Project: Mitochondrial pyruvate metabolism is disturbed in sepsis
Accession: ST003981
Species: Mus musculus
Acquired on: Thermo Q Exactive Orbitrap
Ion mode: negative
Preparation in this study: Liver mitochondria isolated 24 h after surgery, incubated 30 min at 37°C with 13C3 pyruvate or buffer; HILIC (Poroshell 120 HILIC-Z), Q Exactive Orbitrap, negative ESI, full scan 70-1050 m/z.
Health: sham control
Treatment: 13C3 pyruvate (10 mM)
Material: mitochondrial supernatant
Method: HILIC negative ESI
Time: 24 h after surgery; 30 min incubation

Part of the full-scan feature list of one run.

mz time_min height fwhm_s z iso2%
342.246 26.80 3.8e6 20 1 -
358.221 26.80 2.6e6 38 - -
324.216 26.80 1.3e6 52 1 -
373.232 26.80 4.7e5 58 - -
374.216 26.80 4.0e5 28 - -
377.274 26.80 3.8e5 17 - -
342.299 26.80 4.3e6 24 - -
356.206 26.81 2.4e6 18 - -
302.188 26.81 6.7e5 19 - -
229.144 26.81 3.3e5 30 - -
326.232 26.82 8.0e6 26 - -
433.270 26.82 3.4e5 15 - -
313.212 26.83 1.8e6 26 - -
380.242 26.83 5.3e5 26 - -
319.195 26.83 4.8e5 17 - -
201.025 26.83 3.3e5 22 - -
224.165 26.84 8.1e6 15 1 -
211.181 26.84 3.8e5 15 - -
251.176 26.84 3.4e5 15 - -
511.375 26.84 3.2e5 10 - -
343.302 26.85 1.0e6 17 - -
423.321 26.85 6.4e5 20 - -
525.354 26.85 5.1e5 30 - -
152.108 26.85 3.5e5 11 - -
393.237 26.87 3.3e5 9 - -
200.092 26.87 3.1e5 26 - -
327.235 26.88 1.6e6 26 - -
314.215 26.88 3.9e5 11 - -
241.155 26.88 3.6e5 16 - -
355.294 26.89 4.0e5 40 - -
249.149 26.89 3.3e5 14 - -
125.097 26.90 1.5e6 25 - -
357.274 26.90 1.2e6 24 - -
379.222 26.90 5.9e5 26 - -
271.202 26.90 4.8e5 24 - -
345.238 26.90 3.4e5 5 - -
372.237 26.91 1.6e6 31 - -
401.264 26.91 3.6e5 14 - -
295.238 26.92 1.4e6 38 - -
265.180 26.92 1.4e6 16 1 -
293.186 26.92 1.3e6 14 - -
439.280 26.92 4.2e5 135 - -
453.368 26.93 4.1e5 19 - -
263.164 26.94 4.4e5 13 - -
494.395 26.94 3.4e5 10 - -
351.235 26.94 3.3e5 7 - -
373.241 26.94 3.2e5 14 - -
290.196 26.95 1.4e6 16 - -
158.127 26.96 1.7e6 15 - -
367.243 26.96 7.4e5 13 - -
716.532 26.97 9.1e5 10 1 -
652.491 26.97 5.0e5 10 - -
72.993 26.97 3.2e5 12 - -
651.478 26.98 5.1e5 10 - -
128.108 27.00 1.9e6 15 - -
666.469 27.00 6.6e5 11 - -
403.236 27.00 4.2e5 13 - -
468.188 27.00 3.3e5 9 - -
451.280 27.00 3.1e5 9 - -
735.526 27.01 3.1e6 10 1 -
275.185 27.01 1.5e6 22 - -
368.257 27.01 1.4e6 4 - -
677.485 27.01 1.2e6 12 1 -
650.475 27.01 1.1e6 11 - -
757.508 27.01 8.8e5 11 1 -
310.220 27.01 7.5e5 16 - -
531.266 27.01 4.2e5 10 - -
594.412 27.01 4.1e5 11 - -
98.025 27.01 3.1e5 26 - -
449.262 27.02 4.4e6 11 1 -
415.316 27.02 6.9e5 30 - -
463.247 27.02 4.2e5 11 - -
385.232 27.02 3.1e5 15 - -
309.217 27.03 4.2e6 16 - -
367.268 27.03 8.5e5 13 - -
331.222 27.03 3.7e5 23 - -
134.025 27.03 3.4e5 25 - -
467.185 27.04 1.4e6 12 - -
99.009 27.04 9.2e5 174 - -
430.255 27.04 6.0e5 13 - -
280.178 27.04 5.1e5 15 - -
370.241 27.04 3.9e5 21 - -
209.118 27.04 3.6e5 3 - -
367.274 27.05 5.2e5 11 - -
707.568 27.06 8.5e5 10 1 -
699.534 27.06 3.3e5 7 - -
367.248 27.07 8.4e5 5 - -
396.293 27.07 6.2e5 56 - -
377.274 27.07 5.4e5 19 - -
401.328 27.07 5.1e5 19 - -
401.337 27.07 3.8e5 14 - -
345.193 27.07 3.5e5 14 - -
427.353 27.07 3.5e5 15 - -
245.186 27.08 2.1e6 20 1 -
480.344 27.08 1.5e6 21 - -
663.468 27.08 4.0e5 14 - -
469.364 27.08 3.4e5 13 - -
325.248 27.08 3.1e5 3 - -
339.299 27.09 8.3e6 20 - -
295.201 27.09 3.6e6 23 - -
278.175 27.09 3.3e6 15 1 -
368.256 27.09 1.3e6 6 - -
394.259 27.09 6.7e5 20 - -
371.290 27.09 3.1e5 11 - -
370.268 27.09 3.1e5 10 - -
285.217 27.10 7.8e5 18 - -
648.459 27.10 4.0e5 14 - -
169.123 27.11 8.0e5 43 - -
305.207 27.11 4.6e5 19 - -
324.180 27.11 3.1e5 6 - -
395.290 27.12 2.5e6 37 - -
399.285 27.12 2.1e6 17 - -
340.303 27.12 1.8e6 19 - -
220.134 27.12 8.8e5 19 - -
212.202 27.12 5.7e5 13 - -
717.515 27.12 4.4e5 14 - -
124.040 27.12 3.6e5 220 - -
400.325 27.13 4.4e6 20 - -
252.196 27.13 1.5e6 19 - -
339.263 27.13 1.0e6 15 - -
169.087 27.13 9.8e5 19 - -
662.474 27.13 4.2e5 7 - -
769.396 27.13 3.4e5 14 - -
349.247 27.14 5.8e6 20 1 -
237.136 27.14 2.9e6 17 - -
396.238 27.14 3.8e5 58 - -
405.274 27.15 5.4e5 36 - -
315.227 27.16 7.3e5 21 - -
400.288 27.16 4.8e5 17 - -
481.347 27.16 4.3e5 20 - -
395.327 27.16 4.1e5 23 - -
507.344 27.16 3.3e5 13 - -
416.264 27.16 3.1e5 25 - -
408.308 27.17 2.4e6 14 1 -
296.204 27.17 6.3e5 21 - -
326.314 27.17 4.8e5 8 - -
274.201 27.17 3.3e5 24 - -
341.206 27.17 3.2e5 8 - -
293.222 27.18 8.9e5 21 - -
330.182 27.18 8.8e5 18 - -
334.237 27.19 5.0e6 13 1 -
375.277 27.19 1.6e6 21 1 -
94.981 27.19 5.8e5 15 - -
352.211 27.19 5.3e5 144 - -
386.326 27.19 3.7e5 11 - -
385.225 27.19 3.2e5 7 - -
666.615 27.20 1.1e6 11 1 -
607.506 27.20 4.5e5 22 - -
344.261 27.20 3.6e5 16 - -
485.432 27.20 3.6e5 11 - -
341.170 27.20 3.4e5 12 - -
251.152 27.21 4.1e6 15 1 -
238.140 27.21 4.3e5 13 - -
194.082 27.21 4.1e5 30 - -
332.180 27.21 3.0e5 5 - -
327.191 27.22 9.6e5 14 - -
653.620 27.22 8.6e5 11 1 -
366.299 27.22 6.8e5 14 - -
330.246 27.22 5.5e5 14 - -
227.128 27.22 3.1e5 11 - -
435.285 27.23 2.0e6 16 - -
168.103 27.23 8.0e5 70 - -
621.521 27.23 7.3e5 13 - -
436.309 27.23 7.3e5 14 - -
248.165 27.23 4.4e5 54 - -
281.186 27.23 3.4e5 14 - -
329.243 27.24 3.0e6 13 - -
278.211 27.24 4.7e5 22 - -
354.347 27.24 4.6e5 18 - -
323.185 27.24 4.4e5 15 - -
422.293 27.25 9.3e5 17 - -
326.315 27.25 5.3e5 11 - -
258.170 27.25 4.3e5 14 - -
415.372 27.25 3.9e5 13 - -
227.212 27.26 8.5e5 13 - -
364.258 27.26 4.0e5 13 - -
566.454 27.26 3.5e5 23 - -
512.407 27.26 3.4e5 11 - -
325.157 27.27 5.8e5 11 - -
267.207 27.27 4.4e5 16 - -
597.521 27.27 4.1e5 15 - -
200.092 27.27 3.3e5 57 - -
97.029 27.27 3.1e5 40 - -
570.485 27.28 9.2e5 11 1 -
557.490 27.28 9.1e5 9 1 -
436.289 27.28 6.3e5 14 - -
461.358 27.28 4.1e5 8 - -
447.133 27.28 4.1e5 11 - -
207.150 27.28 3.2e5 11 - -
312.178 27.29 3.9e6 12 1 -
126.129 27.29 2.5e6 14 - -
299.232 27.29 1.9e6 22 - -
394.181 27.29 5.1e5 12 - -
283.201 27.29 4.8e5 16 - -
270.206 27.30 7.2e6 25 1 -
414.369 27.30 1.4e6 17 - -
394.270 27.30 1.3e6 21 1 -
525.391 27.30 8.1e5 10 - -
234.149 27.30 7.3e5 21 - -
340.178 27.30 5.5e5 12 - -
382.222 27.30 5.0e5 141 - -
308.221 27.30 3.4e5 13 - -
330.227 27.31 4.3e6 27 1 -
609.521 27.31 9.7e5 13 - -
316.211 27.31 8.4e5 25 - -
326.163 27.31 4.9e5 13 - -
290.175 27.31 4.4e5 17 - -
335.232 27.31 3.6e5 53 - -
313.201 27.32 5.6e5 16 - -
389.300 27.32 3.6e5 9 - -
397.306 27.33 1.9e6 29 - -
98.025 27.33 3.2e5 22 - -
270.134 27.34 3.6e5 57 - -
610.525 27.34 3.2e5 9 - -
251.176 27.35 1.0e6 16 - -
224.201 27.37 8.5e5 11 - -
501.390 27.37 6.8e5 12 - -
306.182 27.37 5.0e5 32 - -
370.241 27.37 4.3e5 14 - -
437.265 27.37 4.0e5 60 - -
225.168 27.37 3.3e5 18 - -
499.375 27.37 3.3e5 8 - -
337.284 27.38 1.7e6 23 - -
387.248 27.38 8.9e5 21 - -
378.227 27.38 4.2e5 19 - -
540.438 27.38 3.4e5 7 - -
265.199 27.39 3.6e5 20 - -
444.307 27.39 3.4e5 14 - -
513.391 27.40 1.4e6 12 1 -
509.359 27.40 7.1e5 32 - -
300.236 27.40 4.2e5 15 - -
465.296 27.40 3.1e5 5 - -
369.238 27.41 1.7e6 19 - -
310.212 27.41 4.5e5 13 - -
373.261 27.41 4.2e5 21 - -
354.282 27.41 3.3e5 17 - -
511.375 27.42 6.6e5 18 - -
398.309 27.42 4.7e5 32 - -
494.396 27.42 3.6e5 12 - -
292.154 27.42 3.3e5 17 - -
283.190 27.43 5.8e5 17 - -
338.288 27.44 4.0e5 16 - -
237.116 27.45 7.4e5 13 - -
167.071 27.45 6.4e5 16 - -
294.217 27.45 5.0e5 28 - -
134.025 27.45 3.1e5 22 - -
277.180 27.46 2.3e6 13 1 -
419.290 27.46 1.1e6 32 - -
194.155 27.46 6.0e5 24 - -
507.344 27.46 4.6e5 18 - -
171.122 27.46 3.4e5 16 - -
338.196 27.46 3.3e5 13 - -
362.279 27.46 1.0e6 14 - -
401.337 27.46 3.5e5 18 - -
325.248 27.47 6.5e5 44 - -
320.179 27.47 4.3e5 32 - -
426.296 27.47 3.4e5 11 - -
86.061 27.47 3.1e5 5 - -
329.206 27.48 1.3e6 18 - -
332.269 27.48 9.3e5 17 - -
271.190 27.48 4.0e5 11 - -
420.293 27.48 3.2e5 16 - -
368.206 27.48 3.2e5 10 - -
313.248 27.49 1.2e6 16 - -
258.206 27.49 3.7e5 9 - -
394.331 27.49 3.4e5 11 - -
287.221 27.50 7.9e5 18 - -
361.247 27.50 3.8e5 14 - -
255.215 27.50 3.3e5 10 - -
285.181 27.50 3.1e5 2 - -
316.167 27.51 8.2e5 16 - -
352.156 27.51 3.8e5 26 - -
454.372 27.53 2.1e6 34 - -
401.264 27.53 4.3e5 15 - -
377.243 27.53 4.2e5 29 - -
331.237 27.54 6.2e5 17 - -
469.364 27.54 3.0e5 13 - -
393.347 27.55 7.6e6 47 - -
184.061 27.55 4.3e5 172 - -
439.317 27.56 3.3e5 13 - -
292.227 27.56 3.1e5 6 - -
453.369 27.57 7.7e6 30 - -
250.144 27.57 4.2e6 16 1 -
429.324 27.57 8.3e5 20 - -
536.406 27.57 5.7e5 12 - -
389.256 27.57 4.7e5 20 - -
431.321 27.57 3.2e5 7 - -
332.162 27.57 3.1e5 9 - -
381.274 27.58 7.1e6 12 1 -
309.253 27.58 5.3e6 15 1 -
296.185 27.58 3.7e6 30 - -
345.229 27.58 2.4e6 13 1 -
394.350 27.58 2.0e6 48 - -
451.280 27.58 6.4e5 66 - -
410.253 27.58 5.9e5 91 - -
455.312 27.58 5.1e5 23 - -
405.274 27.58 3.1e5 15 - -
391.258 27.58 3.1e5 9 - -
193.123 27.59 2.1e6 17 1 -
254.212 27.59 1.9e6 16 - -
362.243 27.59 4.6e5 16 - -
243.196 27.59 4.2e5 11 - -
372.248 27.60 4.2e5 12 - -
321.253 27.61 7.9e5 20 - -
347.226 27.61 7.7e5 13 - -
423.321 27.61 3.1e5 16 - -
348.216 27.62 1.7e6 16 1 -
297.189 27.62 6.1e5 26 - -
213.168 27.62 3.3e5 20 - -
293.186 27.63 3.3e5 38 - -
274.165 27.63 3.1e5 38 - -
206.155 27.64 5.2e5 20 - -
265.180 27.64 3.9e5 20 - -
277.191 27.64 3.6e5 20 - -
593.473 27.64 3.1e5 6 - -
294.206 27.65 1.8e6 18 1 -
302.196 27.65 3.4e5 28 - -
392.242 27.65 3.2e5 17 - -
609.521 27.66 4.0e5 13 - -
293.175 27.66 3.5e5 17 - -
242.212 27.66 3.5e5 11 - -
426.304 27.66 3.1e5 9 - -
397.269 27.68 9.8e5 74 - -
253.180 27.68 3.7e5 36 - -
422.293 27.69 4.6e5 14 - -
408.308 27.69 1.2e6 16 - -
364.208 27.69 1.1e6 12 - -
357.310 27.69 6.4e5 20 - -
226.181 27.70 8.1e5 33 - -
592.469 27.70 7.5e5 10 - -
565.422 27.70 5.9e5 12 - -
636.568 27.70 4.0e5 11 - -
579.511 27.70 3.8e5 10 - -
345.274 27.70 3.1e5 30 - -
437.337 27.71 1.6e6 17 1 -
316.248 27.71 1.2e6 16 1 -
436.309 27.71 4.2e5 14 - -
684.345 27.72 3.6e5 9 - -
86.061 27.72 3.1e5 20 - -
312.217 27.73 1.0e7 17 1 -
252.196 27.73 3.1e6 17 1 -
394.259 27.73 2.1e6 16 - -
307.201 27.73 4.9e5 16 - -
421.269 27.74 6.5e5 33 - -
98.061 27.74 3.1e5 36 - -
481.347 27.75 3.1e5 21 - -
272.222 27.76 1.4e6 29 - -
332.185 27.76 3.6e5 20 - -
339.235 27.77 9.0e5 16 - -
395.262 27.77 4.7e5 16 - -
345.237 27.77 4.3e5 18 - -
248.201 27.77 3.8e5 21 - -
186.150 27.77 3.2e5 20 - -
482.396 27.78 5.0e5 17 - -
310.212 27.79 3.2e5 10 - -
172.134 27.80 1.6e6 16 - -
277.143 27.81 4.6e5 22 - -
97.029 27.81 3.2e5 34 - -
338.251 27.82 3.7e5 18 - -
192.139 27.83 2.2e6 18 1 -
366.263 27.83 4.3e5 16 - -
409.342 27.85 7.8e6 13 1 -
337.248 27.85 1.8e6 22 - -
256.227 27.85 1.0e6 23 - -
295.238 27.85 9.0e5 26 - -
312.180 27.85 4.8e5 70 - -
532.375 27.85 4.7e5 14 - -
408.238 27.85 4.4e5 23 - -
256.166 27.86 3.2e5 21 - -
288.217 27.87 7.6e5 17 - -
294.217 27.87 7.6e5 15 - -
367.295 27.87 3.7e5 36 - -
249.152 27.87 3.2e5 11 - -
405.238 27.88 3.5e5 13 - -
274.144 27.89 3.8e5 17 - -
395.363 27.90 6.1e5 22 - -
437.301 27.91 9.9e5 53 - -
332.221 27.91 3.4e5 28 - -
208.097 27.91 6.2e5 16 - -
400.319 27.91 3.4e5 13 - -
451.353 27.92 4.2e5 19 - -
295.246 27.92 3.3e5 6 - -
396.293 27.94 4.9e5 46 - -
445.199 27.94 4.7e5 12 - -
294.242 27.95 1.4e6 14 - -
498.354 27.95 1.1e6 14 1 -
336.216 27.95 7.7e5 27 - -
313.237 27.95 4.7e5 20 - -
455.384 27.95 4.6e5 22 - -
335.269 27.96 9.3e5 38 - -
413.337 27.96 4.0e5 34 - -
171.139 27.97 5.3e6 18 - -
308.222 27.97 2.6e6 15 1 -
401.279 27.97 5.2e5 22 - -
257.165 27.97 3.4e5 10 - -
137.024 27.97 3.1e5 18 - -
427.353 27.98 4.2e5 20 - -
281.142 27.98 3.7e5 10 - -
104.043 27.98 3.5e5 14 - -
283.238 27.99 2.7e6 17 1 -
